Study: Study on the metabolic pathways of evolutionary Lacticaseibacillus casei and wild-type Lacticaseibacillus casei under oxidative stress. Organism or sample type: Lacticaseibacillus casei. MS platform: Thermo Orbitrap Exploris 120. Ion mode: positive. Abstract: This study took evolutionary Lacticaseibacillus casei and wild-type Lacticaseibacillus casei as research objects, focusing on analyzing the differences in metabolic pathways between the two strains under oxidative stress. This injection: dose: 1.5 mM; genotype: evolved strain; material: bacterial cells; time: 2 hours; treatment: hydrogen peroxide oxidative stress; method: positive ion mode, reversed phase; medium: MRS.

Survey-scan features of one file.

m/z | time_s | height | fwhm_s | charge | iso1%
359.7133 | 222 | 1.1e7 | 2 | - | -
351.2000 | 222 | 1.0e7 | 2 | 2 | 30
77.3823 | 222 | 9.9e6 | 2 | - | -
362.7379 | 222 | 9.2e6 | 2 | 2 | 41
439.2913 | 222 | 4.7e6 | 6 | 1 | 24
535.3036 | 222 | 4.6e6 | 4 | 2 | 61
86.7179 | 222 | 4.2e6 | 1 | - | -
442.2588 | 222 | 4.0e6 | 3 | 2 | 49
557.8177 | 222 | 3.3e6 | 4 | - | -
689.4351 | 222 | 3.3e6 | 2 | 1 | 47
77.4938 | 222 | 3.2e6 | 2 | - | -
385.2670 | 222 | 3.1e6 | 2 | - | -
342.2022 | 222 | 2.9e6 | 3 | - | -
75.4904 | 222 | 2.7e6 | 2 | - | -
489.7843 | 222 | 2.6e6 | 5 | - | -
368.1689 | 222 | 2.1e6 | 2 | - | -
701.3933 | 223 | 1.4e7 | 2 | 1 | 42
751.3661 | 223 | 1.3e7 | 3 | 1 | 45
413.2619 | 223 | 1.2e7 | 2 | 2 | 34
404.7486 | 223 | 1.2e7 | 2 | 2 | 29
401.7239 | 223 | 1.1e7 | 2 | 2 | 40
393.2106 | 223 | 8.7e6 | 2 | 2 | 44
606.4059 | 223 | 7.3e6 | 2 | 1 | 30
367.1682 | 223 | 2.8e6 | 2 | - | -
631.8190 | 223 | 2.7e6 | 2 | 2 | 76
410.1794 | 223 | 2.6e6 | 2 | - | -
408.6756 | 223 | 2.5e6 | 2 | - | -
550.2624 | 223 | 2.4e6 | 3 | 2 | 48
785.4141 | 223 | 9.1e6 | 2 | 1 | 33
808.4916 | 223 | 8.6e6 | 2 | 1 | 37
376.1868 | 223 | 6.7e6 | 3 | 2 | 47
378.2377 | 223 | 4.9e6 | 4 | - | -
534.2947 | 223 | 4.2e6 | 2 | 2 | 43
358.2698 | 223 | 3.7e6 | 2 | - | -
542.8081 | 223 | 3.3e6 | 4 | - | -
409.1783 | 223 | 2.3e6 | 2 | - | -
543.8164 | 223 | 2.2e6 | 4 | - | -
583.3293 | 223 | 4.5e6 | 2 | - | -
316.1291 | 223 | 4.2e6 | 2 | - | -
374.1708 | 223 | 3.1e6 | 3 | - | -
175.0865 | 223 | 2.1e6 | 2 | - | -
687.3328 | 223 | 1.2e7 | 2 | 2 | 76
579.3302 | 223 | 5.7e6 | 4 | - | -
82.2738 | 223 | 4.2e6 | 1 | - | -
383.2461 | 223 | 3.0e6 | 3 | 2 | 65
568.2995 | 223 | 2.5e6 | 3 | - | -
690.4281 | 223 | 2.4e6 | 2 | - | -
323.1882 | 223 | 2.3e6 | 2 | - | -
563.8469 | 223 | 2.1e6 | 3 | - | -
645.3693 | 224 | 1.4e7 | 2 | 1 | 38
381.7265 | 224 | 1.1e7 | 2 | - | -
745.4196 | 224 | 1.1e7 | 2 | 1 | 36
464.2724 | 224 | 7.9e6 | 3 | 2 | 45
564.8207 | 224 | 5.4e6 | 3 | 2 | 57
460.3115 | 224 | 3.3e6 | 2 | - | -
667.3510 | 224 | 3.1e6 | 2 | - | -
472.7848 | 224 | 2.4e6 | 4 | - | -
84.2680 | 224 | 2.3e6 | 2 | - | -
501.2582 | 224 | 2.0e6 | 2 | 2 | 44
395.7431 | 224 | 2.0e6 | 3 | - | -
370.1762 | 224 | 1.9e6 | 1 | - | -
393.2644 | 224 | 1.4e7 | 2 | 2 | 46
384.7511 | 224 | 1.2e7 | 2 | 2 | 30
423.7371 | 224 | 1.1e7 | 2 | 2 | 38
415.2237 | 224 | 8.6e6 | 2 | 2 | 40
426.7618 | 224 | 8.5e6 | 2 | 2 | 29
373.2132 | 224 | 7.8e6 | 2 | 2 | 33
407.2803 | 224 | 3.3e6 | 2 | - | -
556.3071 | 224 | 3.2e6 | 3 | 2 | 70
431.1914 | 224 | 2.8e6 | 2 | - | -
571.7730 | 224 | 2.3e6 | 2 | 2 | 104
814.4554 | 224 | 2.2e6 | 2 | - | -
573.2766 | 224 | 2.1e6 | 2 | 1 | 48
390.1820 | 224 | 2.0e6 | 2 | - | -
435.2752 | 224 | 1.5e7 | 2 | 2 | 43
627.3513 | 224 | 1.0e7 | 3 | 1 | 32
407.7312 | 224 | 9.4e6 | 2 | 2 | 40
852.5176 | 224 | 6.4e6 | 2 | 1 | 42
829.4410 | 224 | 5.4e6 | 3 | 1 | 46
601.8437 | 224 | 4.3e6 | 4 | - | -
579.8307 | 224 | 3.5e6 | 4 | 2 | 50
314.1784 | 224 | 3.1e6 | 3 | - | -
91.6099 | 224 | 2.8e6 | 2 | - | -
571.2982 | 224 | 2.0e6 | 4 | - | -
578.3207 | 225 | 4.8e6 | 3 | 2 | 74
494.7981 | 225 | 4.4e6 | 3 | 2 | 42
204.1230 | 225 | 3.4e6 | 2 | - | -
303.1905 | 225 | 2.2e6 | 3 | - | -
99.5122 | 225 | 1.9e6 | 6 | - | -
650.4324 | 225 | 7.1e6 | 2 | 1 | 33
503.8129 | 225 | 2.6e6 | 2 | - | -
601.3147 | 225 | 1.9e6 | 2 | 2 | 67
486.2851 | 225 | 1.2e7 | 3 | 2 | 48
689.3956 | 225 | 9.3e6 | 3 | 1 | 42
812.5219 | 225 | 9.1e6 | 2 | 1 | 37
586.8340 | 225 | 7.3e6 | 2 | 2 | 64
245.1858 | 225 | 4.3e6 | 3 | - | -
595.2903 | 225 | 3.2e6 | 3 | 2 | 42
353.7143 | 225 | 3.1e6 | 2 | - | -
692.3502 | 225 | 2.5e6 | 3 | 1 | 52
711.3770 | 225 | 2.3e6 | 2 | - | -
457.2884 | 225 | 1.4e7 | 2 | 2 | 57
345.2012 | 225 | 1.0e7 | 2 | 2 | 46
403.7395 | 225 | 1.0e7 | 2 | - | -
851.4844 | 225 | 9.3e6 | 2 | - | -
448.7755 | 225 | 8.5e6 | 1 | 2 | 34
406.7642 | 225 | 8.1e6 | 2 | 2 | 43
395.2262 | 225 | 6.3e6 | 2 | 2 | 47
789.4455 | 225 | 5.3e6 | 2 | 1 | 40
593.7858 | 225 | 2.8e6 | 3 | 2 | 116
87.1660 | 225 | 2.5e6 | 2 | - | -
445.7500 | 226 | 9.2e6 | 2 | 2 | 59
437.2370 | 226 | 9.2e6 | 2 | 2 | 33
516.8114 | 226 | 8.6e6 | 3 | 2 | 48
577.3467 | 226 | 5.4e6 | 2 | - | -
617.3030 | 226 | 4.1e6 | 2 | 2 | 62
496.2769 | 226 | 3.7e6 | 2 | - | -
318.6731 | 226 | 3.6e6 | 2 | 2 | 46
615.7981 | 226 | 3.6e6 | 3 | 2 | 117
896.5437 | 226 | 3.0e6 | 2 | 1 | 55
504.3375 | 226 | 2.9e6 | 3 | - | -
608.8472 | 226 | 9.0e6 | 3 | 2 | 74
525.3249 | 226 | 4.2e6 | 3 | 2 | 59
873.4660 | 226 | 3.1e6 | 2 | - | -
586.3068 | 226 | 2.4e6 | 3 | 2 | 43
623.3554 | 226 | 7.2e6 | 3 | 2 | 57
600.3332 | 226 | 6.3e6 | 3 | 2 | 67
194.0810 | 226 | 6.2e6 | 2 | - | -
265.0970 | 226 | 4.1e6 | 2 | - | -
852.4849 | 226 | 3.3e6 | 3 | - | -
653.3387 | 226 | 2.7e6 | 3 | - | -
209.1283 | 226 | 2.1e6 | 3 | - | -
325.2037 | 227 | 1.3e7 | 2 | 2 | 46
649.4015 | 227 | 1.2e7 | 2 | - | -
694.4586 | 227 | 5.1e6 | 2 | - | -
473.2755 | 227 | 4.3e6 | 2 | - | -
671.3816 | 227 | 3.4e6 | 2 | - | -
70.3743 | 227 | 3.2e6 | 2 | - | -
266.1015 | 227 | 2.3e6 | 1 | - | -
437.2908 | 227 | 1.5e7 | 2 | 2 | 41
100.0756 | 227 | 1.5e7 | 7 | - | -
750.4478 | 227 | 1.4e7 | 3 | 1 | 38
513.2869 | 227 | 1.3e7 | 3 | 2 | 56
479.3020 | 227 | 1.1e7 | 1 | 2 | 53
630.8604 | 227 | 9.8e6 | 3 | 2 | 88
547.3372 | 227 | 8.1e6 | 3 | 2 | 47
811.4894 | 227 | 7.6e6 | 2 | - | -
622.3492 | 227 | 6.7e6 | 2 | 2 | 78
428.7774 | 227 | 6.3e6 | 1 | 2 | 50
467.7630 | 227 | 5.9e6 | 2 | 2 | 58
470.7888 | 227 | 5.8e6 | 1 | - | -
733.4213 | 227 | 5.7e6 | 3 | 1 | 45
638.3147 | 227 | 4.6e6 | 3 | 2 | 60
895.5106 | 227 | 4.5e6 | 2 | - | -
856.5486 | 227 | 4.0e6 | 2 | 1 | 44
333.7171 | 227 | 4.0e6 | 2 | 2 | 39
639.3163 | 227 | 3.6e6 | 3 | 2 | 78
833.4712 | 227 | 3.6e6 | 2 | - | -
637.8120 | 227 | 3.2e6 | 2 | - | -
658.3934 | 227 | 2.4e6 | 4 | - | -
610.3564 | 227 | 2.0e6 | 5 | - | -
530.8127 | 227 | 1.3e7 | 3 | - | -
538.8246 | 227 | 1.1e7 | 3 | 2 | 59
375.7275 | 227 | 6.9e6 | 3 | 2 | 49
425.7526 | 227 | 6.7e6 | 2 | - | -
459.2498 | 227 | 4.0e6 | 2 | 2 | 52
417.2390 | 227 | 3.8e6 | 2 | - | -
243.1126 | 227 | 2.1e6 | 2 | - | -
72.3220 | 227 | 1.9e6 | 1 | - | -
661.3295 | 227 | 4.0e6 | 3 | 2 | 91
659.8255 | 227 | 3.2e6 | 3 | 2 | 118
70.3746 | 228 | 1.0e7 | 2 | - | -
72.8203 | 228 | 5.3e6 | 1 | - | -
71.3205 | 228 | 4.6e6 | 3 | - | -
72.2664 | 228 | 4.3e6 | 3 | - | -
645.8699 | 228 | 3.6e6 | 5 | - | -
311.1388 | 228 | 3.0e6 | 3 | - | -
70.4860 | 228 | 2.6e6 | 2 | - | -
72.3222 | 228 | 2.6e6 | 2 | - | -
939.5367 | 228 | 2.2e6 | 2 | - | -
652.8735 | 228 | 1.4e7 | 2 | 2 | 63
459.3040 | 228 | 1.0e7 | 2 | 2 | 55
794.4741 | 228 | 1.0e7 | 2 | 1 | 44
569.3512 | 228 | 1.0e7 | 3 | 2 | 70
355.7300 | 228 | 8.9e6 | 2 | 2 | 46
644.3596 | 228 | 7.4e6 | 3 | 2 | 58
70.4303 | 228 | 6.8e6 | 2 | - | -
693.4286 | 228 | 6.7e6 | 2 | - | -
956.5634 | 228 | 6.6e6 | 2 | 1 | 50
450.7906 | 228 | 5.5e6 | 2 | 2 | 37
501.3154 | 228 | 5.2e6 | 2 | 2 | 65
447.7659 | 228 | 4.6e6 | 2 | - | -
489.7763 | 228 | 4.2e6 | 2 | 2 | 61
855.5154 | 228 | 3.9e6 | 2 | - | -
548.3639 | 228 | 3.5e6 | 3 | - | -
738.4846 | 228 | 3.5e6 | 2 | - | -
71.3763 | 228 | 3.0e6 | 2 | - | -
715.4084 | 228 | 2.8e6 | 2 | - | -
684.3425 | 228 | 2.4e6 | 2 | - | -
653.4138 | 228 | 2.2e6 | 4 | - | -
